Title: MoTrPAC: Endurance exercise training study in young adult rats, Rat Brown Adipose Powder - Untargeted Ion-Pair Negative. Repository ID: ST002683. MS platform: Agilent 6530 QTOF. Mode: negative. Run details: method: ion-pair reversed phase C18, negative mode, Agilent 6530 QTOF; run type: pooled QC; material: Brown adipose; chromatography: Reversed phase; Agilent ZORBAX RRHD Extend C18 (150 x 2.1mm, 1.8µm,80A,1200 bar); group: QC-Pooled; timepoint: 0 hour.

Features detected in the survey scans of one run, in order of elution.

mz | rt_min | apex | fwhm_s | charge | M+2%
443.986 | 8.56 | 4.1e3 | 7 | - | -
459.196 | 8.56 | 3.7e3 | 5 | - | -
815.028 | 8.56 | 3.0e3 | 11 | - | -
885.626 | 8.56 | 2.6e3 | 7 | 2 | -
663.134 | 8.56 | 2.2e3 | 5 | - | -
729.113 | 8.56 | 2.2e3 | 8 | - | -
463.995 | 8.56 | 2.0e3 | 10 | - | -
794.060 | 8.58 | 8.4e3 | 10 | - | -
672.169 | 8.58 | 6.2e3 | 6 | - | -
731.079 | 8.58 | 2.8e3 | 10 | - | -
816.045 | 8.58 | 2.4e3 | 10 | 1 | -
274.025 | 8.58 | 2.0e3 | 7 | - | -
513.036 | 8.60 | 5.8e3 | 12 | - | -
509.995 | 8.60 | 4.6e3 | 14 | - | -
1169.122 | 8.60 | 4.3e3 | 11 | 1 | -
879.040 | 8.60 | 2.9e3 | 13 | 1 | -
532.044 | 8.60 | 2.3e3 | 15 | - | -
530.960 | 8.60 | 2.1e3 | 16 | - | -
516.012 | 8.61 | 8.6e3 | 17 | 1 | -
529.005 | 8.61 | 2.6e3 | 13 | - | -
453.016 | 8.61 | 2.2e3 | 12 | - | -
885.057 | 8.63 | 4.1e3 | 10 | 1 | -
1011.311 | 8.63 | 2.9e3 | 9 | - | -
594.974 | 8.65 | 2.3e3 | 19 | - | -
362.051 | 8.65 | 2.3e3 | 28 | - | -
535.019 | 8.65 | 1.9e3 | 14 | - | -
130.944 | 8.68 | 3.8e3 | 39 | - | -
219.978 | 8.68 | 2.8e3 | 22 | - | -
855.226 | 8.68 | 2.0e3 | 8 | 1 | -
217.003 | 8.70 | 4.0e3 | 26 | - | -
600.989 | 8.70 | 3.6e3 | 17 | 1 | -
143.992 | 8.70 | 2.4e3 | 24 | - | -
115.921 | 8.70 | 2.0e3 | 10 | - | -
606.086 | 8.71 | 3.5e3 | 17 | - | -
161.914 | 8.73 | 4.0e3 | 20 | - | -
786.197 | 8.73 | 3.6e3 | 6 | 1 | -
59.015 | 8.75 | 3.2e3 | 36 | - | -
685.966 | 8.75 | 2.4e3 | 20 | - | -
225.927 | 8.78 | 3.4e3 | 24 | - | -
383.984 | 8.78 | 2.0e3 | 20 | - | -
299.006 | 8.80 | 2.4e3 | 27 | - | -
379.050 | 8.80 | 2.2e3 | 6 | - | -
381.010 | 8.81 | 2.3e3 | 25 | - | -
141.017 | 8.83 | 2.2e3 | 20 | - | -
280.159 | 8.86 | 2.8e3 | 23 | - | -
124.984 | 8.93 | 2.7e3 | 24 | - | -
222.953 | 8.93 | 1.9e3 | 25 | - | -
582.129 | 8.99 | 5.0e3 | 4 | - | -
602.091 | 9.01 | 7.3e3 | 7 | - | -
328.045 | 9.01 | 7.2e3 | 7 | - | -
582.190 | 9.01 | 5.3e3 | 7 | - | -
652.101 | 9.03 | 2.3e3 | 3 | - | -
740.089 | 9.04 | 3.1e3 | 10 | - | -
981.189 | 9.04 | 2.0e3 | 9 | - | -
762.068 | 9.04 | 2.0e3 | 9 | - | -
718.148 | 9.06 | 4.5e3 | 6 | 1 | -
1069.204 | 9.06 | 3.2e3 | 7 | 1 | 50
652.171 | 9.06 | 3.1e3 | 8 | 1 | -
457.052 | 9.06 | 3.1e3 | 7 | - | -
651.093 | 9.06 | 2.5e3 | 8 | - | -
844.359 | 9.06 | 2.4e3 | 9 | 1 | 27
733.049 | 9.06 | 1.9e3 | 11 | - | -
667.064 | 9.08 | 5.4e3 | 8 | 1 | 62
412.104 | 9.08 | 2.3e3 | 5 | - | -
947.186 | 9.08 | 2.1e3 | 4 | 2 | -
650.097 | 9.09 | 3.7e3 | 9 | - | -
779.218 | 9.11 | 4.4e3 | 6 | 1 | 24
826.110 | 9.11 | 2.8e3 | 7 | 1 | -
734.068 | 9.11 | 2.3e3 | 10 | 1 | -
671.076 | 9.11 | 2.1e3 | 10 | - | -
1166.274 | 9.13 | 4.6e3 | 5 | 1 | 38
1188.255 | 9.13 | 3.1e3 | 4 | 1 | 34
395.089 | 9.13 | 3.1e3 | 7 | - | -
817.161 | 9.13 | 2.6e3 | 6 | - | -
576.106 | 9.14 | 4.4e3 | 5 | - | -
716.175 | 9.14 | 2.1e3 | 5 | - | -
146.966 | 9.16 | 9.8e3 | 5 | - | -
391.049 | 9.16 | 4.2e3 | 5 | - | -
625.161 | 9.16 | 2.2e3 | 4 | 1 | -
201.998 | 9.16 | 2.2e3 | 5 | - | -
214.988 | 9.16 | 2.1e3 | 4 | - | -
117.020 | 9.18 | 8.7e3 | 5 | - | -
966.211 | 9.18 | 2.6e3 | 3 | - | -
338.067 | 9.19 | 4.5e3 | 5 | 1 | -
194.050 | 9.19 | 3.4e3 | 5 | - | -
587.078 | 9.19 | 2.5e3 | 5 | - | -
376.044 | 9.19 | 2.2e3 | 5 | - | -
1033.216 | 9.21 | 6.7e3 | 7 | 1 | -
987.168 | 9.21 | 5.4e3 | 4 | 1 | -
776.134 | 9.21 | 5.0e3 | 5 | - | -
350.037 | 9.21 | 3.3e3 | 5 | - | -
565.097 | 9.21 | 3.1e3 | 4 | - | -
1198.204 | 9.21 | 3.1e3 | 4 | - | -
798.116 | 9.21 | 3.0e3 | 4 | - | -
309.954 | 9.23 | 3.2e3 | 7 | - | -
536.069 | 9.23 | 2.3e3 | 7 | - | -
979.162 | 9.23 | 2.2e3 | 7 | 1 | -
1065.163 | 9.24 | 8.9e3 | 4 | 2 | -
629.135 | 9.24 | 8.2e3 | 7 | 1 | 13
1170.681 | 9.24 | 8.0e3 | 4 | 1 | 15
